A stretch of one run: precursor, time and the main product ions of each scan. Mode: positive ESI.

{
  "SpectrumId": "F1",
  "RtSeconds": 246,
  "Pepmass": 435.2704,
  "moz": [183.135,209.130,317.188,319.152,321.156,377.202,417.261,433.202,433.255,435.272],
  "I": [0.03,0.03,0.03,0.04,0.04,0.04,0.05,0.04,0.20,1.00]
}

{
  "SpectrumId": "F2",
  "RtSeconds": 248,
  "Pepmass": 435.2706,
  "moz": [153.054,224.036,245.130,247.011,295.232,301.095,377.229,417.285,433.253,435.271],
  "I": [0.03,0.03,0.03,0.03,0.03,0.03,0.03,0.03,0.12,1.00]
}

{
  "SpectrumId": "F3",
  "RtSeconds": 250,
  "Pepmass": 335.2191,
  "moz": [147.122,167.070,179.129,186.130,229.160,319.205,333.175,333.203,333.254,335.217],
  "I": [0.11,0.18,0.12,0.11,0.13,0.11,0.11,0.17,0.10,1.00]
}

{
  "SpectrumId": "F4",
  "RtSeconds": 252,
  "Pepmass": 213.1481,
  "moz": [110.060,121.107,135.116,149.131,153.087,159.115,176.154,195.136,205.026,213.145],
  "I": [0.27,0.31,0.39,0.61,0.30,1.00,0.30,0.34,0.27,0.61]
}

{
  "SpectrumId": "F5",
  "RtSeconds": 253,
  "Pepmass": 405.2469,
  "moz": [217.140,229.142,247.087,267.192,285.165,369.261,387.254,388.242,389.227,403.206],
  "I": [0.60,1.00,0.58,0.58,0.78,0.73,0.72,0.92,0.68,0.70]
}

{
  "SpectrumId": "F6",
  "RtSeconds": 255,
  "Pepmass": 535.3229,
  "moz": [153.053,177.131,207.066,419.244,437.246,477.276,518.306,533.299,533.356,535.325],
  "I": [0.17,0.13,0.14,0.14,0.15,0.19,0.13,0.48,0.16,1.00]
}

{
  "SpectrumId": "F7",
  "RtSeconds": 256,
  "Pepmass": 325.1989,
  "moz": [166.097,177.123,192.106,227.048,237.093,251.199,285.272,307.205,308.216,323.192],
  "I": [0.77,0.70,0.83,0.71,0.81,0.82,0.69,0.71,1.00,0.69]
}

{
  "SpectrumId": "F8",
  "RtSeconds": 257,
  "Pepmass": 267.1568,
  "moz": [95.052,109.026,114.095,135.117,158.074,171.121,176.077,209.004,249.143,267.155],
  "I": [0.11,0.12,0.10,0.23,0.10,0.09,0.11,0.10,0.15,1.00]
}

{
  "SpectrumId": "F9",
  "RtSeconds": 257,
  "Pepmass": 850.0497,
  "moz": [181.054,207.062,419.230,543.958,563.956,655.972,675.979,807.999,808.994,850.044],
  "I": [0.06,0.11,0.06,0.07,0.08,0.07,0.18,1.00,0.13,0.35]
}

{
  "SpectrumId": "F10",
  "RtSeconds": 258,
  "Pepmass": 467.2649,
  "moz": [153.086,217.150,239.131,249.108,251.143,293.130,351.183,465.198,465.252,467.269],
  "I": [0.37,0.33,0.39,0.67,0.39,0.37,0.31,0.28,1.00,0.99]
}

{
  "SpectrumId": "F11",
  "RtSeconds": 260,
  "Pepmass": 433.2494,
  "moz": [118.050,173.119,209.077,227.128,241.144,245.134,275.194,415.235,416.235,431.225],
  "I": [0.34,0.25,0.18,1.00,0.16,0.48,0.13,0.66,0.24,0.22]
}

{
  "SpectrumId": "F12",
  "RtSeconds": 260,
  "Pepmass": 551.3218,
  "moz": [133.087,137.094,141.092,175.990,193.121,209.115,335.183,548.290,549.299,549.369],
  "I": [0.33,0.18,0.17,0.16,0.16,0.18,0.28,0.29,1.00,0.22]
}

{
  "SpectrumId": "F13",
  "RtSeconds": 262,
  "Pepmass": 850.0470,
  "moz": [191.069,265.138,299.923,338.169,431.952,543.959,563.952,808.001,809.010,850.041],
  "I": [0.08,0.05,0.07,0.05,0.11,0.07,0.06,1.00,0.23,0.34]
}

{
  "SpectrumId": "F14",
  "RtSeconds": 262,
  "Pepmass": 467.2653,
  "moz": [99.043,224.101,232.078,279.127,298.132,435.281,447.269,465.246,465.277,467.263],
  "I": [0.43,0.22,0.24,0.24,0.27,0.25,0.28,0.49,0.38,1.00]
}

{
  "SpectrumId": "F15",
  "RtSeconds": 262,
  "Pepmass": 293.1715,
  "moz": [99.042,123.041,124.041,167.101,181.084,183.102,193.163,212.099,235.127,275.195],
  "I": [0.38,1.00,0.51,0.41,0.42,0.48,0.44,0.48,0.58,0.39]
}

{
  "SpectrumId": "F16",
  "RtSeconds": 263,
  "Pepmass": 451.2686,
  "moz": [137.062,207.135,253.109,272.241,276.172,349.202,415.234,433.246,449.250,451.266],
  "I": [0.11,0.11,0.12,0.11,0.15,0.12,0.16,0.12,1.00,0.92]
}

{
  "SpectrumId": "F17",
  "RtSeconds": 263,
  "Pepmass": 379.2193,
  "moz": [96.090,99.044,121.040,167.125,185.113,187.106,205.130,319.193,377.227,379.218],
  "I": [0.15,0.15,0.18,0.15,0.20,0.13,0.16,0.13,0.58,1.00]
}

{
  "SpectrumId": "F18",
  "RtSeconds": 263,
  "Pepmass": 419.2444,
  "moz": [125.086,205.092,217.139,259.154,363.175,373.234,389.067,401.260,417.261,419.241],
  "I": [0.14,0.13,0.12,0.38,0.13,0.11,0.10,0.29,0.23,1.00]
}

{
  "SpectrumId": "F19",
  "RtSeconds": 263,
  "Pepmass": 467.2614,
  "moz": [143.106,165.127,185.077,195.103,239.122,283.143,368.224,465.247,465.282,467.267],
  "I": [0.21,0.26,0.21,0.24,0.22,0.20,0.23,0.62,0.71,1.00]
}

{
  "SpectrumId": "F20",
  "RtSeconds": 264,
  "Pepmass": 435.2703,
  "moz": [97.103,153.052,183.098,231.166,235.129,399.212,416.284,417.252,433.257,435.268],
  "I": [0.08,0.07,0.06,0.06,0.07,0.07,0.06,0.07,0.39,1.00]
}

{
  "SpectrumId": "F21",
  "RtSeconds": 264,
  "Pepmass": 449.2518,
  "moz": [99.045,249.145,293.220,307.151,330.167,405.280,433.227,447.227,447.272,449.246],
  "I": [0.16,0.25,0.17,0.16,0.16,0.17,0.15,0.39,0.35,1.00]
}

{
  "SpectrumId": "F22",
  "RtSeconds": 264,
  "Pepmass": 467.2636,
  "moz": [99.043,123.040,158.113,170.079,175.080,209.122,259.168,452.322,465.241,467.258],
  "I": [0.43,0.37,0.33,0.34,0.30,0.36,0.32,0.33,1.00,0.75]
}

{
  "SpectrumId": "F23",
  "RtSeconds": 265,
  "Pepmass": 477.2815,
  "moz": [93.069,125.098,193.124,267.160,295.230,321.245,457.241,475.228,475.265,477.278],
  "I": [0.20,0.20,0.12,0.14,0.13,0.11,0.16,0.28,0.44,1.00]
}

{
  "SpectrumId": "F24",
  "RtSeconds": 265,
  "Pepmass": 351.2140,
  "moz": [99.043,107.088,149.089,163.103,173.130,198.985,217.117,309.141,349.196,351.212],
  "I": [0.08,0.11,0.09,0.12,0.14,0.08,0.08,0.09,0.22,1.00]
}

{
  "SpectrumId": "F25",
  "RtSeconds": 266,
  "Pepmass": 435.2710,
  "moz": [151.046,167.103,178.998,193.088,267.194,295.241,396.060,415.253,433.250,435.268],
  "I": [0.09,0.09,0.09,0.09,0.09,0.08,0.09,0.08,0.35,1.00]
}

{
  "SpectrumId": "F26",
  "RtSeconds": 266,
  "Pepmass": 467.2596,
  "moz": [112.082,163.113,167.074,171.115,192.152,308.186,309.157,333.169,465.245,467.259],
  "I": [0.15,0.17,0.16,0.15,0.15,0.15,0.31,0.19,0.71,1.00]
}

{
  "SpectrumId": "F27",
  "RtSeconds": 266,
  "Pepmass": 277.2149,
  "moz": [116.067,127.069,177.165,200.105,205.087,213.106,232.179,235.180,259.171,260.174],
  "I": [0.50,0.51,0.71,0.46,0.42,0.43,0.48,0.50,1.00,0.87]
}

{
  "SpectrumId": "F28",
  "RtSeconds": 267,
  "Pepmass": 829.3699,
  "moz": [135.031,243.050,244.050,254.134,377.073,378.068,395.075,396.083,503.098,557.132],
  "I": [0.13,1.00,0.15,0.14,0.99,0.18,0.26,0.21,0.14,0.13]
}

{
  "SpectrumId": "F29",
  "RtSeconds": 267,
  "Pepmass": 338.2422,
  "moz": [110.069,157.083,171.135,189.130,213.167,244.088,272.212,303.237,313.186,338.239],
  "I": [0.19,0.18,0.15,0.14,0.23,0.14,0.14,0.30,0.18,1.00]
}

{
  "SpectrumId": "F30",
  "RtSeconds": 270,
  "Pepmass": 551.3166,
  "moz": [183.133,199.078,251.124,276.160,291.161,309.109,335.178,549.300,549.369,551.316],
  "I": [0.15,0.14,0.19,0.20,0.17,0.14,0.17,0.76,0.55,1.00]
}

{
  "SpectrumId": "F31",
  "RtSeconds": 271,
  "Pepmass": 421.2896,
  "moz": [125.096,183.098,205.085,249.150,337.164,363.234,403.273,419.241,419.281,421.290],
  "I": [0.04,0.04,0.05,0.05,0.04,0.04,0.10,0.22,0.10,1.00]
}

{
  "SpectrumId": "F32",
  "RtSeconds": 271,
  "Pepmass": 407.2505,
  "moz": [123.041,141.060,148.121,189.109,197.121,293.064,333.204,370.225,405.219,407.252],
  "I": [0.08,0.08,0.09,0.09,0.10,0.09,0.08,0.08,0.09,1.00]
}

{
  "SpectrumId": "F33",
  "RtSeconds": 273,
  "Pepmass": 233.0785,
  "moz": [176.112,197.156,203.107,233.081],
  "I": [0.06,0.07,0.06,1.00]
}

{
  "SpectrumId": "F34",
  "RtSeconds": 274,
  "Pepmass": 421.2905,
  "moz": [163.151,240.226,245.154,319.108,403.240,403.292,419.198,419.240,419.273,421.294],
  "I": [0.13,0.26,0.08,0.08,0.11,0.14,0.16,0.25,0.15,1.00]
}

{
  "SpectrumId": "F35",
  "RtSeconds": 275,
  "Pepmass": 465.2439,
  "moz": [97.105,231.148,265.149,267.205,347.187,389.221,406.224,427.347,448.249,463.261],
  "I": [0.36,0.43,0.47,0.33,0.36,0.41,0.35,0.37,0.36,1.00]
}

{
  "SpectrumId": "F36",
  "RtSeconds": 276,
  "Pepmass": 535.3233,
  "moz": [123.044,137.096,173.134,191.104,277.176,279.157,333.202,532.353,533.304,535.326],
  "I": [0.12,0.12,0.17,0.14,0.12,0.14,0.21,0.14,0.68,1.00]
}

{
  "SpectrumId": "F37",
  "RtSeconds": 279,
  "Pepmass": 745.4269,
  "moz": [183.104,203.137,240.230,299.095,343.289,365.271,371.144,375.204,475.289,743.435],
  "I": [0.24,0.25,1.00,0.27,0.34,0.40,0.26,0.24,0.25,0.41]
}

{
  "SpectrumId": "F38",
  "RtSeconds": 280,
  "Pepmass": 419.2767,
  "moz": [125.095,184.074,193.160,227.126,233.115,234.119,303.164,402.265,417.263,419.275],
  "I": [0.13,0.10,0.09,0.09,0.29,0.10,0.11,0.10,0.12,1.00]
}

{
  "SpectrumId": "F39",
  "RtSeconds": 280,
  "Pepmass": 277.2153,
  "moz": [123.079,123.116,135.118,149.026,191.087,204.103,232.163,238.241,259.139,277.212],
  "I": [0.45,0.40,0.70,0.50,0.36,0.42,0.38,0.39,0.46,1.00]
}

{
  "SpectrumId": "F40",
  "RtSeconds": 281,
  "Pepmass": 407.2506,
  "moz": [187.109,193.118,249.152,279.186,289.154,387.238,388.245,405.140,405.252,407.248],
  "I": [0.08,0.13,0.10,0.08,0.07,0.07,0.10,0.32,0.31,1.00]
}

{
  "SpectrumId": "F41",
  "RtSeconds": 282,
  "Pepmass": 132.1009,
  "moz": [86.095,103.054,113.963,132.105],
  "I": [0.18,0.20,0.30,1.00]
}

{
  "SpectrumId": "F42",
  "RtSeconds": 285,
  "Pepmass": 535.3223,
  "moz": [104.109,184.075,249.143,335.175,393.219,433.255,518.326,519.331,533.308,535.324],
  "I": [0.11,0.27,0.07,0.09,0.08,0.09,0.19,0.13,0.56,1.00]
}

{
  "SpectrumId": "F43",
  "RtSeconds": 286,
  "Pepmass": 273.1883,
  "moz": [95.087,123.111,181.160,193.184,197.079,224.241,231.009,238.239,242.242,254.254],
  "I": [0.66,0.64,0.68,0.66,0.50,0.70,0.47,0.49,0.67,1.00]
}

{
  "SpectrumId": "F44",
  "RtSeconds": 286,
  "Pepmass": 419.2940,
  "moz": [115.078,129.054,184.126,263.090,303.160,361.194,364.279,401.291,417.221,417.264],
  "I": [0.50,0.82,0.63,0.51,0.87,0.85,0.63,1.00,0.53,0.70]
}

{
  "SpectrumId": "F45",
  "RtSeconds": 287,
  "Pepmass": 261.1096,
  "moz": [109.096,207.016,217.071,218.130,237.073,242.248,243.091,243.231,252.198,261.109],
  "I": [0.09,0.09,0.09,0.07,0.09,0.06,0.08,0.09,0.07,1.00]
}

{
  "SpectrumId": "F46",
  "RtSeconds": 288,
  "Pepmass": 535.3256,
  "moz": [99.043,139.038,291.123,377.234,419.246,436.283,499.299,515.303,533.308,535.320],
  "I": [0.12,0.11,0.13,0.13,0.16,0.12,0.12,0.13,0.70,1.00]
}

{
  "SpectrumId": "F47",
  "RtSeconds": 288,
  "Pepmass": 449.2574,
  "moz": [95.086,121.039,175.069,311.219,431.253,432.256,447.186,447.228,447.265,449.263],
  "I": [0.04,0.10,0.04,0.05,0.31,0.08,0.05,0.06,0.05,1.00]
}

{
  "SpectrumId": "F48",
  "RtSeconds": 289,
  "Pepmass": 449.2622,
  "moz": [91.050,173.021,227.134,307.152,394.300,428.268,431.257,432.253,447.240,449.263],
  "I": [0.05,0.05,0.05,0.06,0.07,0.06,0.26,0.07,0.16,1.00]
}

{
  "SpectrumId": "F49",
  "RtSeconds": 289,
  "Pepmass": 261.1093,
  "moz": [97.102,102.086,110.104,155.106,171.108,229.032,243.261,244.009,248.096,261.109],
  "I": [0.19,0.14,0.15,0.16,0.16,0.15,0.19,0.19,0.16,1.00]
}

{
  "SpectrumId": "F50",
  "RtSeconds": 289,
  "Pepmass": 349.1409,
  "moz": [99.048,121.100,161.131,179.103,251.090,264.086,307.255,309.146,331.186,347.219],
  "I": [0.52,0.33,0.39,0.34,0.31,0.32,0.30,0.44,0.31,1.00]
}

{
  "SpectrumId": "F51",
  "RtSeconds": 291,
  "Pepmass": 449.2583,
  "moz": [101.055,163.108,264.173,273.117,293.172,414.304,431.254,432.262,447.245,447.284],
  "I": [0.21,0.27,0.21,0.27,0.21,0.45,1.00,0.32,0.26,0.36]
}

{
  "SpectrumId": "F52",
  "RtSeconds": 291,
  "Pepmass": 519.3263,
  "moz": [280.262,294.251,316.285,471.300,483.256,501.331,502.307,503.342,517.312,519.323],
  "I": [0.22,0.16,0.72,0.17,0.16,0.25,0.15,0.17,0.48,1.00]
}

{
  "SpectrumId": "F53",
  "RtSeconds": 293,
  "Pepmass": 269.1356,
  "moz": [85.065,95.087,119.088,135.083,163.108,211.207,229.220,240.229,242.167,269.137],
  "I": [0.13,0.09,0.07,0.08,0.06,0.16,0.06,0.07,0.09,1.00]
}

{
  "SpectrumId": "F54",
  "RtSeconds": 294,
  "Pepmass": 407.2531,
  "moz": [95.048,95.083,101.059,121.038,139.050,163.071,389.242,390.246,405.222,407.253],
  "I": [0.03,0.02,0.03,0.13,0.05,0.03,0.24,0.08,0.02,1.00]
}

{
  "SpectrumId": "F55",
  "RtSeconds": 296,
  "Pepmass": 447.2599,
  "moz": [133.105,153.096,175.145,199.151,227.127,245.134,259.150,309.134,430.248,445.255],
  "I": [0.38,0.41,0.63,0.36,0.73,1.00,0.66,0.34,0.40,0.55]
}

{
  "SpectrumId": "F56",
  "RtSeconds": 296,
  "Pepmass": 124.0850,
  "moz": [95.085,124.084],
  "I": [0.21,1.00]
}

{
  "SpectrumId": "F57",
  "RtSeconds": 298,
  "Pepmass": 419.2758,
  "moz": [97.100,151.147,164.119,171.130,193.116,229.143,333.173,417.224,417.258,419.273],
  "I": [0.15,0.15,0.18,0.14,0.16,0.16,0.13,0.17,0.45,1.00]
}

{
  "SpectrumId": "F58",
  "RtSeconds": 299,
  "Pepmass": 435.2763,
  "moz": [183.103,233.078,293.127,315.176,365.070,395.114,417.259,433.138,433.261,435.271],
  "I": [0.05,0.05,0.04,0.07,0.05,0.04,0.09,0.04,0.29,1.00]
}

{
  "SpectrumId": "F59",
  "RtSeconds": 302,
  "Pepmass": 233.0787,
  "moz": [135.971,176.099,211.973,216.054,220.148,233.078],
  "I": [0.08,0.09,0.12,0.12,0.18,1.00]
}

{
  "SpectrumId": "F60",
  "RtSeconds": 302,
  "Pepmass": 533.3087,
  "moz": [193.123,223.085,233.136,267.158,333.235,499.342,531.255,531.327,531.358,533.311],
  "I": [0.26,0.27,0.27,0.30,0.33,0.29,0.42,0.68,0.40,1.00]
}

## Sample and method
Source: Homo sapiens
Acquired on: maXis
Preparation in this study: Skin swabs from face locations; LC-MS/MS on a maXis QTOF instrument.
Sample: material: facial skin swab; time: end of washout, week 4; treatment: no cleanser (washout, water only)
Dataset: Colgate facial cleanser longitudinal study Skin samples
